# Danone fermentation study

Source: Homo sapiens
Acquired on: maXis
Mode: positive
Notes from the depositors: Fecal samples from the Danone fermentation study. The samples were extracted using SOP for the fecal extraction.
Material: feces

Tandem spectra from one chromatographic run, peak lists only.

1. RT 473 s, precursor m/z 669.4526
strong (>30%): 669.4509
medium (5-30%): 667.5166 215.1527 337.1102 667.8794 667.4406 665.4508 302.7150 630.1674 240.1624 99.0800 117.0873 487.1747 665.3879 666.7056 175.9508 143.1049 598.3942

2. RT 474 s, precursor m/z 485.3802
strong (>30%): 485.3803
medium (5-30%): 483.3463 184.8863 226.9557 226.2167 314.8585 445.3068 90.9762 465.3650 337.1127 264.1955 209.1161 417.3119 462.3461
weak (<5%): 482.3036 216.9218 284.8792 312.9746

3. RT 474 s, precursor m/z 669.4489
strong (>30%): 669.4515
medium (5-30%): 226.9476 407.2047 233.1632 184.8922 667.4523 667.4830 240.3049 117.0898 337.0948 666.9951 666.4972 135.0014 387.1092 244.1624 255.0907 102.0683 667.3645

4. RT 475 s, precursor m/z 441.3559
strong (>30%): 441.3537
medium (5-30%): 164.9328 101.0686 424.7758 95.0894 349.7915 438.7947 161.1366 306.8926 106.0487 226.9487 407.3681 438.5039 395.3027
weak (<5%): 422.4102 425.3542 251.1242 318.8006

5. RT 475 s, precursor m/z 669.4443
strong (>30%): 669.4481
medium (5-30%): 184.8879 302.6976 666.6100 666.4609 667.4426 552.7803 666.9697 468.8938 90.9765 185.1194 227.1335 667.0925 311.2315 665.9346 87.0431 129.9857 322.8876

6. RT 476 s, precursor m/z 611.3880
strong (>30%): 611.3862
medium (5-30%): 609.4131 226.9533 200.9488 87.0442 609.3692 588.3943 609.0586 588.8651 144.0777 191.0958 336.9240 607.9098 149.1382 343.1993 322.2445 221.1364 285.2414

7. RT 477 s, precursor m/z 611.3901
strong (>30%): 611.3872
medium (5-30%): 609.3841 287.1847 609.4302 588.8855 87.0442
weak (<5%): 258.1640 608.8961 371.2135 588.3832 200.9554 87.0316 531.3340 332.1477 354.2306 117.0904 608.3757 131.0697

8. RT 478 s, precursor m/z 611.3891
strong (>30%): 611.3900
medium (5-30%): 588.3910
weak (<5%): 609.4337 203.1271 588.8906 216.9233 87.0391 314.2010 609.3519 337.1010 224.0242 261.1733 608.3633 587.9196 598.2741 176.1352 201.9422 127.1490

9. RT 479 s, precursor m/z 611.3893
strong (>30%): 611.3873
medium (5-30%): 87.0434 609.3711
weak (<5%): 609.4209 200.1226 608.9120 588.3831 223.0305 588.8769 137.0591 337.0978 503.3380 608.3768 609.2975 502.8496 574.0310 477.4686 524.3085

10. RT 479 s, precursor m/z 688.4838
strong (>30%): 117.0902 186.1250
medium (5-30%): 273.1893 226.9509 244.1665 685.5099 337.1057 175.1288 233.1752 685.4763 420.8862 655.9375 81.0317 206.1416 313.1960 193.1447 252.9767 270.7183

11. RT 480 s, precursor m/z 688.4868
strong (>30%): 117.0907 186.1219 215.1444 233.1735
medium (5-30%): 273.1864 244.1606 175.1348 447.2890 216.9234 81.0316 291.2219 685.4491 331.2483 686.9515 118.1012 424.3241 371.2393 307.0649

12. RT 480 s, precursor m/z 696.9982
strong (>30%): 117.0908 175.1318 696.9993 337.1012 128.9503 694.9365 695.4257 233.1778 563.3885 681.0651 387.2418 692.0795
medium (5-30%): 257.1235 389.2518 219.0568 244.1794 559.5383

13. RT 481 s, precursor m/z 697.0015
strong (>30%): 697.0001 175.1301 215.1404 337.1021
medium (5-30%): 117.0887 159.1365 679.4594 688.4795 107.0871 639.3855 693.5139 337.2941 447.2985 689.0146 575.1744 694.4208 689.4836 76.0771

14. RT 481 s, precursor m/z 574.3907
strong (>30%): 574.3885
medium (5-30%): 337.1066 322.8911 340.1717 215.1729 158.9620 438.8292 81.0338 211.1059 375.1391 563.8879 566.3834 571.8492 233.1175 254.1501 338.0992 394.9097 417.2463

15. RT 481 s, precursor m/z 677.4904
strong (>30%): 365.1341 366.1410 337.1011
medium (5-30%): 675.9456 226.9508 677.4819 204.1512 674.4425 157.1172 365.0721 233.1711 135.0005 675.4473 349.2578 233.1504 224.1752 338.1090 472.8686

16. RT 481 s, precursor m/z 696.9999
strong (>30%): 697.0046
medium (5-30%): 688.4879 117.0920 81.0323 255.1548 158.9636 447.2954 689.0076 177.1145 695.4171 621.4385 694.5185 677.4596 681.4441 215.1200 692.1134 311.2903 331.2171

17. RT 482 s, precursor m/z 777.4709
strong (>30%): 337.1056
medium (5-30%): 226.9613 459.3421 773.5107 338.0985 339.1072 157.1155 254.8980 365.1400 101.0925 524.8729 504.3323 366.1436 378.8320 336.9245 410.1819 80.9421 349.3465

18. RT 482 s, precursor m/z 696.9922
strong (>30%): 311.2980 688.9943 226.9547 337.1144 244.1700 331.2229 157.1275 186.1213 389.2726 360.7708 487.3345 694.4113 688.4772 670.4464 621.4153
medium (5-30%): 215.1304 233.1701 693.4068

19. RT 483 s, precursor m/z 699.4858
strong (>30%): 699.4789
medium (5-30%): 696.9985
weak (<5%): 697.4985 244.1676 117.0915 337.1019 175.1342 696.4885 430.9149 215.1418 389.2560 226.9495 99.0788 302.7039 697.0817 362.9253 688.4984 90.9798

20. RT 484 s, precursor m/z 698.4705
strong (>30%): 698.4699
medium (5-30%): 688.4772 696.5076 273.1880 695.4269 215.1403 117.0902 253.1635 447.2885 695.9988 621.4100 563.5049 337.1046 695.2447 563.3837 689.5237 158.9665 226.9447

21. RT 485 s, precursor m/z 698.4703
strong (>30%): 698.4712
medium (5-30%): 226.9520 215.1502 175.1313 337.0999 338.1107 158.9650 117.0895 696.4715 330.2296 244.1693 273.1874 115.0744 184.8875 634.8860 306.2890
weak (<5%): 430.9059 695.4838

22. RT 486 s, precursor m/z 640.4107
strong (>30%): 640.4092
medium (5-30%): 637.9354 87.0447 638.4387 637.4373 487.3247
weak (<5%): 258.1551 637.3738 531.5618 209.1340 532.4662 184.8896 226.9488 261.1703 507.1382 617.4120 638.6657 81.0310

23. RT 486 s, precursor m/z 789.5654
strong (>30%): 789.5715 415.2818
medium (5-30%): 397.2739 787.5419 787.0399 218.9293 337.1068 124.0853 289.2209 551.2329 786.5233 339.1140 701.4706 179.0656 383.9319 90.9786 348.7996 687.4762

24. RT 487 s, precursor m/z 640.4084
strong (>30%): 640.4061
medium (5-30%): 87.0432 637.9286 638.4363
weak (<5%): 325.2026 617.9019 200.1180 421.9473 616.7374 637.4481 227.1299 306.1665 576.6116 299.1534 349.1466 603.4062 241.0887 287.1935

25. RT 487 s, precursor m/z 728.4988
strong (>30%): 728.5001
medium (5-30%): 724.6117 725.6090 685.4329 725.4915
weak (<5%): 704.4745 726.6010 725.8363 186.1199 726.5259 718.0104 726.4824 184.8924 305.8784 616.6127 707.0499 391.7615 535.3740

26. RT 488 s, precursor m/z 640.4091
strong (>30%): 640.4099
medium (5-30%): 87.0429 638.4240
weak (<5%): 637.9242 229.1401 203.1237 81.0293 618.3975 200.1220 533.3285 572.3434 265.1765 561.2391 637.4235 299.1455 82.9437 113.1312 585.9701

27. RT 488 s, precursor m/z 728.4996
strong (>30%): 728.4969
medium (5-30%): 724.6088 725.6057 726.5302 726.0134
weak (<5%): 175.1308 725.8278 724.9847 184.8852 226.9481 320.8557 155.1165 117.0919 273.1878 164.0453 455.3124 273.2193 725.5049

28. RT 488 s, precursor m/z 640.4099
strong (>30%): 640.4078
medium (5-30%): 637.9356 87.0438 638.4401
weak (<5%): 81.0311 168.0733 617.9191 203.1300 200.1203 637.3826 617.4043 433.2932 229.1449 258.1589 175.1305 531.3386 637.4648 226.9531

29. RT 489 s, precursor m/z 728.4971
strong (>30%): 728.4988
medium (5-30%): 724.6113 726.5140
weak (<5%): 725.6146 724.9655 244.1660 726.0201 117.0915 252.8770 725.8594 273.1880 606.7556 184.8905 357.2726 291.2130 164.9253 422.9038 702.6436

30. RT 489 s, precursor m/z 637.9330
strong (>30%): 87.0438 430.9093 637.9330 226.9509 200.1243 617.9214
medium (5-30%): 90.9776 617.4063 357.1816 635.4437 229.1372 278.9531 258.1637 342.7579 158.9648 197.1117 243.9420 325.2113

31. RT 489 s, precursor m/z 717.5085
strong (>30%): 117.0922 215.1444 186.1218
medium (5-30%): 715.4847 175.1317 233.1761 360.2546 714.4850 714.9993 715.9877 320.8703 599.3637 405.2292 226.9610 337.1220 358.2664 582.8979 684.3790

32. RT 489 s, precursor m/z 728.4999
strong (>30%): 728.5007
medium (5-30%): 726.0201
weak (<5%): 726.5247 117.0901 186.1234 725.8339 184.8867 725.4048 175.1316 273.1903 724.6014 233.1754 244.1638 427.3037 725.4847 725.4545 724.4783 685.4337

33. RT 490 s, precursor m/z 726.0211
strong (>30%): 723.6079 724.4656 723.4060 726.0107 175.1328 117.0921 215.1410 233.1777
medium (5-30%): 724.0459 271.1520 81.0332 722.5041 719.4824 312.2292 447.2921 184.8869 677.3941 368.2592

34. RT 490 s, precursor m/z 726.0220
strong (>30%): 724.4663 723.6058 726.0185 117.0904 389.2577 337.1024 175.1358 244.1696 276.0577 90.9742 621.3221 233.1701
medium (5-30%): 346.8145 291.2104 133.0869 271.1482 724.3918 505.3281

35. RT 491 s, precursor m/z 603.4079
strong (>30%): 603.4135
medium (5-30%): 601.4276 162.9027 514.4470
weak (<5%): 601.3712 235.1640 421.3187 415.2048 158.9498 329.2430 337.1109 206.1194 353.2461 579.6929 337.1359 601.5230 505.3330 371.2486

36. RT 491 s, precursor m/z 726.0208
strong (>30%): 726.0259 117.0896 724.4690 723.6024
medium (5-30%): 244.1663 723.5152 723.3885 273.1838 365.1441 260.1895 101.0936 686.4396 388.8499 331.2287 667.3210 506.3444 267.1786 503.3906

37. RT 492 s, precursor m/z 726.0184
strong (>30%): 726.0218 723.3993 117.0940 724.4775 722.5919
medium (5-30%): 226.9478 723.6057 447.2963 723.5106 175.1304 717.5050 717.9893 563.3742 645.0391 81.0319 251.1898 715.6466 138.9357

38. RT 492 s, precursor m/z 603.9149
strong (>30%): 603.9102
medium (5-30%): 601.4208 261.1083 602.4042 184.8877 582.3754 587.9113 158.9615 485.3128 562.3029 596.7364
weak (<5%): 157.1152 226.9499 555.4170 322.2246 325.2698 561.4089 428.9904

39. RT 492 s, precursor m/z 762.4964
strong (>30%): 728.9966 728.4963
medium (5-30%): 729.5120 226.9552 730.5059 200.9545 488.3410 445.2300 216.9252 727.4750 758.6619 288.9219 598.4474 201.0264 226.9290 729.2347 740.9742 744.1516

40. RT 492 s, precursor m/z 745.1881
strong (>30%): 745.1801
medium (5-30%): 200.9527 287.1791 743.5192 158.9622 737.5127 226.9523 362.2718 564.3807 129.9883 90.9782 108.0865 447.2943 634.4298 363.9061 440.3282 669.4321 200.1220

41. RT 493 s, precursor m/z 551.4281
strong (>30%): 551.4348 175.1513 158.9635 214.1559 548.3367 543.8787 484.3791 530.4268 147.1106 252.1943 462.3074 242.1967 405.7057 143.0913 157.0972 109.1027 207.0953 210.1127

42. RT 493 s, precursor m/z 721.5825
strong (>30%): 721.5873
medium (5-30%): 117.0907 186.1222 175.1259 81.0307 226.9504 563.3781 389.2527 447.2961 621.4246 719.4843 185.8919 679.4337 175.1454 313.2025 621.3315 158.9675 273.1759

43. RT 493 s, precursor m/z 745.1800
strong (>30%): 745.1746
medium (5-30%): 743.5110 402.9509 200.9564 728.3414 496.8367 741.8196 315.2098 389.2601 526.3547 538.6864 737.4942 306.2076 117.0633 428.8680 743.3907 269.8707 331.2057

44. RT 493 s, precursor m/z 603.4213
strong (>30%): 601.4113 365.1265 306.2280 598.8869 469.9388 485.2531 217.1214 261.1186 465.2193 466.2189 489.7290 325.8994 388.8416 467.0384 600.3872 127.1322 255.1221 312.8268

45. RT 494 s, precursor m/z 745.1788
strong (>30%): 745.1806
medium (5-30%): 247.8294 226.9494 743.1938 743.5356 158.9664 444.7917 736.5565 331.2123 184.8888 357.2202 679.4640 725.5128 740.0047 388.8517 690.1024
weak (<5%): 337.1181 273.1888

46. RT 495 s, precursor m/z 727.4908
strong (>30%): 727.4923
medium (5-30%): 725.4874 724.4523 215.1466 244.1659 233.1749 717.5179 725.0126 186.1275 724.8177 115.0730 117.0899 273.1915 563.3716 214.1401 101.0965 679.4631 302.2062

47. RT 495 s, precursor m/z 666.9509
strong (>30%): 599.4224 87.0440 666.9546 226.9474 337.1046 614.2473 443.3664 206.1342 185.8917 472.3593 100.0770 226.8798 231.1409 600.4164
medium (5-30%): 664.7781 495.2806 665.3162 664.5256

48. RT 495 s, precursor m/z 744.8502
strong (>30%): 744.8505
medium (5-30%): 743.2065 200.9545 226.9591 742.8524 447.2969 320.8639 372.7523 735.9514 622.4450 438.2822 525.8137 468.2940 741.5729 97.0662 252.8857 273.2203 467.3267

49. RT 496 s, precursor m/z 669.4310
strong (>30%): 669.4324
medium (5-30%): 599.4326 667.4523 87.0447 666.9589 646.9244
weak (<5%): 600.4255 90.9783 258.1633 226.9573 665.9492 621.4203 81.0309 233.1787 600.3782 203.1259 594.8967 200.1228

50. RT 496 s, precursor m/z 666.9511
strong (>30%): 87.0448 666.9566 600.4344 599.4316 226.9456 646.9363 200.1202 229.1380
medium (5-30%): 572.6604 646.4427 311.3118 664.4716 90.9772 663.4146 135.0002 617.8624 337.1052 663.4503

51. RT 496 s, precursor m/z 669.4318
strong (>30%): 669.4317
medium (5-30%): 666.9589 667.4597 599.4319
weak (<5%): 87.0455 226.9501 258.1633 646.4336 175.1310 316.1979 287.1802 90.9779 200.1231 667.3784 145.0914 666.7788 627.7198 229.1400

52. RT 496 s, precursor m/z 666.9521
strong (>30%): 87.0444 665.4478 666.9508 599.4421 646.4334 226.9501 643.2178 646.9175 617.4249
medium (5-30%): 636.9223 337.1030 529.3409 262.1218 362.9275 391.7497 600.4160 253.1462 353.9091

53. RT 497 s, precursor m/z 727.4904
strong (>30%): 727.4938
medium (5-30%): 725.5081 226.9490 337.1038 724.9845 725.8309 724.4578 725.4514 592.8140 274.2661 175.1345 177.1178 81.0333 117.0895 346.7859 603.4382 674.5155 197.1156

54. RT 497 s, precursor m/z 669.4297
strong (>30%): 669.4313
medium (5-30%): 667.4586
weak (<5%): 666.9547 87.0432 226.9518 666.4622 599.4385 646.9247 200.1258 666.6934 337.0978 369.2240 184.8911 371.2354 665.9647 362.9129 640.7135 90.9752

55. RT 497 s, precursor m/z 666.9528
strong (>30%): 87.0433 666.9449 646.4297
medium (5-30%): 646.9323 665.4386 664.4831 117.0920 229.1490 226.9442 261.1725 663.4615 200.9505 158.9651 621.4244 473.4086 362.9320 663.4127 371.2377

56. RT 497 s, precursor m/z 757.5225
strong (>30%): 757.5265
medium (5-30%): 365.1400 755.5500 226.9488 366.1453 445.2321 418.9022 273.1891 755.0469 729.0030 216.9240
weak (<5%): 728.5116 727.4901 158.9681 194.1195 352.9143 728.0118 179.1164

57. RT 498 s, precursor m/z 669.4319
strong (>30%): 669.4323
medium (5-30%): 87.0433 666.9573 667.4569
weak (<5%): 337.1049 229.1453 646.4244 200.1239 184.8851 233.1740 235.1618 283.2689 465.1999 667.4075 258.1592 200.9594 666.7144 158.9653

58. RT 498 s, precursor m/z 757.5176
strong (>30%): 757.5223
medium (5-30%): 365.1331 226.9521 755.5450 755.0564
weak (<5%): 366.1388 337.1108 754.5048 360.2548 158.9592 754.1797 414.2672 751.1618 669.9415 749.8891 733.5054 202.9994 755.1796

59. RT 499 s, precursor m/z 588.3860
strong (>30%): 588.3849
medium (5-30%): 586.3991 585.4255 252.8719 184.8906 553.3918
weak (<5%): 158.9670 448.3076 206.1430 352.8972 565.3699 573.6116 202.9013 507.3376 310.3127 414.2894 567.3625 245.1184

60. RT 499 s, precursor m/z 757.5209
strong (>30%): 757.5204
medium (5-30%): 365.1335 755.0413 755.5416
weak (<5%): 366.1440 226.9523 117.0905 754.4749 754.8482 754.0276 216.9205 244.1697 728.0162 315.0965 456.3165 750.4518 284.8199 754.5190

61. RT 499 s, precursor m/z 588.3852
strong (>30%): 588.3884
medium (5-30%): 252.8778 249.1573 585.3969 184.8868 451.3632 365.1324 574.7345
weak (<5%): 333.1707 351.1776 543.3435 552.3713 585.4528 537.8624 99.0837 100.0803 328.1440 565.8856

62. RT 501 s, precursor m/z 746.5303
strong (>30%): 744.8442
medium (5-30%): 244.1680 215.1444 175.1346 186.1251 447.2922 117.0911 226.9512 389.2323 233.1735 383.2532 743.8649 744.5377 291.2167 744.4733 200.9528 273.1926 744.1428

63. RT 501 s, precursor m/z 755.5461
strong (>30%): 755.5490 215.1440 621.4214 244.1670 389.2477 175.1316 754.0372 751.7587 117.0620 271.1507 226.9577 273.1885 747.0265 540.8787 693.0032 753.4457 752.4742
medium (5-30%): 264.9246

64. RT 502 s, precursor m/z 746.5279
strong (>30%): 744.8499
medium (5-30%): 117.0895 244.1675 175.1313 233.1765 744.1792 186.1245 621.4163 389.2586 115.0737 743.8503 215.1400 738.5161 81.0307 743.1951 743.5187
weak (<5%): 273.1868 737.4886

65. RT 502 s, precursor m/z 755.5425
strong (>30%): 755.5476 90.9734 244.1645 505.3388 226.9517 233.1712
medium (5-30%): 365.1341 302.2097 447.2959 747.0284 117.0904 735.8531 389.2440 115.0747 215.1381 747.5432 749.6205 621.4105

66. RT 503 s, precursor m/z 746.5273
strong (>30%): 744.8480
medium (5-30%): 117.0899 186.1216 215.1459 175.1323 244.1631 505.3298 744.4995 447.2930 81.0334 273.1860 743.5285 563.3721
weak (<5%): 99.0818 233.1668 157.1027 744.1694 200.9533

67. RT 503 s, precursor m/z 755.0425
strong (>30%): 755.0449 233.1753
medium (5-30%): 447.3068 117.0932 751.4357 186.1245 215.1448 621.4119 737.4941 184.8871 273.1819 214.1173 389.2529 545.3503 328.7537 291.2226 200.9519 216.9163

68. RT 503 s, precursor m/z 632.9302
strong (>30%): 632.9338 226.9514
medium (5-30%): 430.9167 158.9647 362.9259 629.4880 254.9528 525.0084 630.0845 235.1127 157.1254 184.8904 99.0856 287.1486 361.1597 494.8967 244.1707 176.7948

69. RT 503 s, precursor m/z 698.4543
strong (>30%): 698.4514
medium (5-30%): 695.9684 226.9532 90.9781 158.9622 87.0453 362.9227 287.6870 430.9100 696.4957 157.0881 695.5410 252.8776 495.8040 661.3077 151.9706 286.9673 495.1318

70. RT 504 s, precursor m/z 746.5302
strong (>30%): 744.8450
medium (5-30%): 215.1446 117.0897 186.1248 273.1851 389.2606 233.1723 99.0788 244.1653 743.8675 743.5440 175.1345 621.4246 447.2940 505.3320 101.0965 247.8355 746.5330

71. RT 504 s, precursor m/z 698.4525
strong (>30%): 698.4492
medium (5-30%): 226.9487 696.4871 695.9509 229.1423 430.9120 337.0996 696.0087 87.0424 342.2000
weak (<5%): 158.9650 675.4610 675.9603 562.7128 184.8892 397.2401 695.4816 644.5378

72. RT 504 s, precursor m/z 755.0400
strong (>30%): 117.0906 331.2311 755.0406 561.3600 215.1441 563.3833
medium (5-30%): 505.3423 753.5167 158.9653 447.2935 679.4706 186.1285 752.5142 175.1313 226.9519 365.1387 233.1695 429.2768

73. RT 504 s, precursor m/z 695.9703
strong (>30%): 184.8895 226.9507 693.4967 695.9619 158.9659 216.9194 420.8830 662.9133 87.0444 200.1012 563.3997 531.3134 693.9883 337.1133 547.3720
medium (5-30%): 87.0277 602.7368 238.1531

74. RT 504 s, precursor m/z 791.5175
strong (>30%): 757.5237 758.0242 758.5209
medium (5-30%): 226.9520 757.0076 788.9133 216.9256 184.8913 757.4589 200.9499 158.9645 756.5427 789.5984 759.0168 788.5586 745.1728 337.1066 756.8815
